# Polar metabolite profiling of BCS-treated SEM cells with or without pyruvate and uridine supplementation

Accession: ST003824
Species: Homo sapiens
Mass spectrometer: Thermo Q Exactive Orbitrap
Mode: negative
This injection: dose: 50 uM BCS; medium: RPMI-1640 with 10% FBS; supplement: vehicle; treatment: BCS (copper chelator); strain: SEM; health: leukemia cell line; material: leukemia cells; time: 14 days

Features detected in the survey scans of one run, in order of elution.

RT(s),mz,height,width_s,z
220,191.020,3.7e5,24,-
220,302.966,3.6e5,16,-
220,106.736,3.4e5,25,-
222,185.960,1.1e6,51,-
222,141.955,3.5e5,24,-
222,138.002,3.4e5,15,-
222,258.096,3.0e5,6,-
222,293.952,2.7e5,6,-
223,150.986,7.3e5,7,-
223,106.996,6.8e5,10,-
223,257.870,6.7e5,6,-
223,189.991,3.0e5,6,-
223,258.026,2.7e5,8,-
225,123.994,1.0e6,18,-
225,394.750,7.7e5,5,-
225,201.992,5.9e5,7,-
225,82.996,5.3e5,18,-
225,383.950,4.3e5,10,-
225,202.987,3.1e5,6,-
225,199.990,3.1e5,6,-
225,212.018,3.1e5,9,-
225,230.962,2.8e5,3,-
226,94.996,1.1e6,9,-
226,128.964,8.4e5,37,-
226,120.009,5.5e5,25,-
228,136.004,9.0e5,29,-
228,167.988,6.1e5,25,-
228,155.963,4.9e5,19,-
229,153.988,1.1e6,7,-
229,99.009,7.8e5,16,-
229,87.996,7.4e5,7,-
229,198.002,5.6e5,7,-
230,394.745,9.5e5,7,-
231,812.923,1.2e6,22,-
231,152.983,1.1e6,7,-
231,257.866,1.0e6,10,-
231,384.944,3.5e5,3,-
232,106.996,1.3e6,6,-
232,262.984,7.9e5,12,-
232,164.018,7.8e5,19,-
